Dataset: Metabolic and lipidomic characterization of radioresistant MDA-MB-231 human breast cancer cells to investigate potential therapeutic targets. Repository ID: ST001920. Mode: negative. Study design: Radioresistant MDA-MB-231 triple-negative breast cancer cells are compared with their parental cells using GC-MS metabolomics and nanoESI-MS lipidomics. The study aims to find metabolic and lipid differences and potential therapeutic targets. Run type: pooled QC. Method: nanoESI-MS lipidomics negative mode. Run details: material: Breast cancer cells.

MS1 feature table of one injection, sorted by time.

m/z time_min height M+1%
522.9 0.72 4.3e2 -
633.5 0.72 4.2e2 -
530.7 0.72 4.2e2 -
571.3 0.72 4.1e2 -
657.7 0.72 4.1e2 -
789.9 0.72 3.9e2 -
654.5 0.72 3.9e2 -
819.2 0.72 3.8e2 -
1064.5 0.72 3.8e2 -
526.3 0.72 3.7e2 -
620.6 0.72 3.7e2 -
505.6 0.72 3.6e2 -
524.9 0.72 3.5e2 -
506.7 0.72 3.5e2 -
530.4 0.72 3.4e2 -
547.5 0.72 3.4e2 -
646.9 0.72 3.4e2 -
467.3 0.72 3.3e2 -
794.6 0.72 3.3e2 -
645.0 0.72 3.2e2 -
1059.3 0.72 3.1e2 -
750.5 0.72 3.1e2 -
1035.5 0.72 3.1e2 -
531.9 0.72 3.0e2 -
663.6 0.72 3.0e2 -
542.2 0.72 2.8e2 -
1094.3 0.72 2.8e2 -
527.0 0.72 2.7e2 -
1005.4 0.72 2.4e2 -
1066.1 0.72 2.4e2 -
655.3 0.72 3.4e2 -
1064.7 0.72 3.1e2 -
749.3 0.72 2.7e2 -
1109.1 0.72 2.6e2 -
665.3 0.72 2.6e2 -
1085.0 0.72 2.4e2 -
824.3 0.72 2.4e2 -
1060.9 0.72 2.4e2 -
1063.3 0.72 2.3e2 -
747.6 0.72 5.2e2 -
806.0 0.72 4.8e2 -
1082.6 0.72 2.7e2 -
528.4 0.72 2.5e2 -
647.6 0.75 3.4e2 -
610.5 0.75 1.4e3 -
808.2 0.75 8.8e2 -
595.6 0.75 6.2e2 -
784.0 0.75 5.8e2 -
602.0 0.75 5.4e2 -
629.6 0.75 4.6e2 -
664.1 0.75 2.5e2 -
1057.7 0.75 2.1e2 -
829.8 0.75 1.9e2 -
780.1 0.75 1.8e2 -
582.9 0.76 1.2e3 -
577.5 0.76 5.9e2 -
532.7 0.76 5.0e2 -
640.3 0.76 4.1e2 -
485.0 0.76 3.7e2 -
1034.5 0.76 3.6e2 -
646.2 0.76 3.4e2 -
652.2 0.76 2.6e2 -
594.1 0.76 2.6e3 -
562.2 0.76 2.2e3 -
608.2 0.76 2.2e3 -
583.1 0.76 1.9e3 -
561.2 0.76 1.9e3 -
609.8 0.76 1.8e3 -
536.0 0.76 1.8e3 -
578.0 0.76 1.8e3 41
586.1 0.76 1.8e3 -
587.6 0.76 1.7e3 39
558.8 0.76 1.7e3 -
565.9 0.76 1.7e3 -
611.0 0.76 1.7e3 -
561.6 0.76 1.7e3 -
607.9 0.76 1.7e3 -
593.5 0.76 1.7e3 -
616.0 0.76 1.6e3 56
609.2 0.76 1.6e3 -
564.5 0.76 1.5e3 -
566.2 0.76 1.4e3 -
592.1 0.76 1.4e3 38
583.5 0.76 1.4e3 -
568.0 0.76 1.3e3 51
609.5 0.76 1.3e3 -
560.3 0.76 1.3e3 -
511.0 0.76 1.3e3 49
632.0 0.76 1.3e3 -
509.3 0.76 1.3e3 -
607.2 0.76 1.3e3 -
539.0 0.76 1.2e3 -
606.5 0.76 1.2e3 -
600.1 0.76 1.2e3 -
558.3 0.76 1.2e3 -
612.9 0.76 1.2e3 -
588.2 0.76 1.2e3 43
785.4 0.76 1.2e3 -
616.4 0.76 1.2e3 -
612.4 0.76 1.2e3 -
606.1 0.76 1.1e3 -
597.8 0.76 1.1e3 -
630.4 0.76 1.1e3 64
630.8 0.76 1.1e3 -
552.1 0.76 1.1e3 -
580.9 0.76 1.0e3 -
590.1 0.76 1.0e3 -
557.0 0.76 1.0e3 -
534.4 0.76 9.9e2 -
597.1 0.76 9.5e2 -
632.7 0.76 9.4e2 -
618.1 0.76 9.3e2 52
613.8 0.76 9.2e2 -
549.9 0.76 9.0e2 -
598.2 0.76 8.8e2 -
551.2 0.76 8.5e2 -
614.0 0.76 8.2e2 -
596.8 0.76 8.0e2 -
589.0 0.76 7.9e2 -
575.6 0.76 7.8e2 -
550.4 0.76 7.7e2 52
634.7 0.76 7.7e2 -
807.0 0.76 7.6e2 -
580.4 0.76 7.6e2 -
635.0 0.76 7.3e2 66
548.2 0.76 7.1e2 -
633.9 0.76 6.8e2 -
549.0 0.76 6.7e2 -
624.0 0.76 6.7e2 -
510.6 0.76 6.6e2 -
509.7 0.76 6.6e2 -
640.0 0.76 6.6e2 -
818.2 0.76 6.6e2 -
576.9 0.76 6.5e2 -
577.2 0.76 6.3e2 -
605.0 0.76 6.3e2 -
506.2 0.76 6.2e2 -
637.4 0.76 6.1e2 -
554.0 0.76 6.0e2 -
639.3 0.76 6.0e2 -
600.4 0.76 5.9e2 -
548.0 0.76 5.9e2 -
1085.7 0.76 5.6e2 -
511.7 0.76 5.4e2 -
654.1 0.76 5.4e2 -
636.7 0.76 5.3e2 -
635.7 0.76 5.3e2 -
640.6 0.76 5.1e2 -
628.1 0.76 5.1e2 65
788.8 0.76 4.8e2 -
658.8 0.76 4.8e2 -
832.4 0.76 4.8e2 -
656.4 0.76 4.7e2 -
638.4 0.76 4.7e2 -
644.0 0.76 4.6e2 -
655.1 0.76 4.6e2 -
573.1 0.76 4.5e2 -
660.1 0.76 4.5e2 -
625.2 0.76 4.5e2 -
575.1 0.76 4.4e2 -
623.3 0.76 4.3e2 -
654.9 0.76 4.2e2 -
792.2 0.76 4.1e2 -
574.7 0.76 4.1e2 -
622.0 0.76 4.0e2 -
658.1 0.76 3.9e2 -
643.6 0.76 3.9e2 -
620.8 0.76 3.9e2 -
1062.0 0.76 3.7e2 -
619.9 0.76 3.7e2 -
1040.4 0.76 3.6e2 -
458.1 0.76 3.6e2 -
531.0 0.76 3.6e2 -
629.0 0.76 3.5e2 -
668.1 0.76 3.5e2 -
626.9 0.76 3.5e2 -
659.7 0.76 3.3e2 -
749.5 0.76 3.2e2 -
480.9 0.76 3.2e2 -
602.5 0.76 3.0e2 -
852.3 0.76 3.0e2 -
524.2 0.76 2.8e2 -
672.3 0.76 2.8e2 -
887.4 0.76 2.8e2 -
888.2 0.76 2.7e2 -
404.0 0.76 2.6e2 -
682.7 0.76 2.5e2 -
683.2 0.76 2.4e2 -
778.6 0.76 2.3e2 -
1055.0 0.76 2.2e2 -
536.6 0.76 2.5e3 -
562.5 0.76 2.0e3 -
565.0 0.76 2.0e3 -
583.8 0.76 1.8e3 -
560.9 0.76 1.6e3 -
586.5 0.76 1.5e3 -
611.3 0.76 1.2e3 -
559.3 0.76 1.2e3 -
556.8 0.76 1.1e3 -
566.9 0.76 1.0e3 -
